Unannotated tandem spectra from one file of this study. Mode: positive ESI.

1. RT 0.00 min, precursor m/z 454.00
183.0304	91
211.0220	261
215.0252	644
222.0246	33
226.0522	156
240.0438	157
244.0702	455
308.1239	39
323.1382	140
326.1420	60
337.1084	40
341.1499	999
436.1541	811

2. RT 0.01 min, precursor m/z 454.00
183.0351	91
211.0215	259
215.0258	644
222.0234	32
226.0512	158
240.0430	159
244.0717	457
308.1288	38
323.1419	141
326.1402	60
337.1123	39
341.1476	999
436.1569	809

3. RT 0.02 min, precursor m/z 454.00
183.0410	91
211.0241	262
215.0296	652
222.0227	31
226.0528	160
240.0443	159
244.0737	462
308.1281	38
323.1449	142
326.1410	59
337.1178	39
341.1480	999
436.1614	814

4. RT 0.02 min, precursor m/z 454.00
183.0414	92
211.0252	263
215.0294	647
222.0243	31
226.0546	161
240.0440	159
244.0736	461
308.1288	39
323.1453	142
326.1294	58
337.1198	39
341.1490	999
436.1624	815

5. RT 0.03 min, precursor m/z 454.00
183.0405	92
211.0255	263
215.0286	641
222.0254	31
226.0550	159
240.0447	157
244.0736	462
308.1286	39
323.1471	142
326.1414	60
337.1223	38
341.1531	999
436.1626	816

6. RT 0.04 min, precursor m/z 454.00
183.0382	91
211.0248	263
215.0274	642
222.0252	30
226.0558	159
240.0436	158
244.0726	464
308.1255	39
323.1465	143
326.1294	58
337.1210	38
341.1514	999
436.1617	825

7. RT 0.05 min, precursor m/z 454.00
183.0380	92
211.0253	264
215.0276	636
222.0255	30
226.0563	159
240.0439	157
244.0733	464
308.1264	39
323.1468	143
326.1416	59
337.1210	38
341.1521	999
436.1621	826

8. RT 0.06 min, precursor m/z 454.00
183.0372	92
211.0254	262
215.0275	627
222.0251	30
226.0548	156
240.0450	155
244.0730	459
308.1235	39
323.1466	141
326.1279	58
337.1203	38
341.1511	999
436.1622	817

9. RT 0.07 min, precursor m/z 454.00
183.0376	92
211.0245	261
215.0270	622
222.0232	29
226.0539	156
240.0452	156
244.0736	456
308.1253	39
323.1454	141
326.1272	57
337.1189	38
341.1477	999
436.1628	818

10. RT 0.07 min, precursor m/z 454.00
183.0370	91
211.0236	261
215.0276	619
222.0232	29
226.0546	157
240.0459	154
244.0733	453
308.1260	39
323.1435	139
326.1265	57
337.1195	37
341.1479	999
436.1620	817

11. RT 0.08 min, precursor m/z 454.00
183.0372	91
211.0222	260
215.0273	615
222.0221	28
226.0547	157
240.0455	153
244.0727	455
308.1259	39
323.1437	139
326.1266	57
337.1188	37
341.1479	999
436.1620	817

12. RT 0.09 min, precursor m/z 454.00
183.0368	92
211.0197	261
215.0273	621
222.0167	28
226.0519	157
240.0420	154
244.0717	453
308.1240	39
323.1406	141
326.1264	57
337.1152	38
341.1486	999
436.1572	815

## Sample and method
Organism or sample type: Xenorhabdus nematophila
Acquired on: LTQ Velos
Method: LTQ Velos LC-MS/MS
Title: desferrioxamine Xenorhabdus
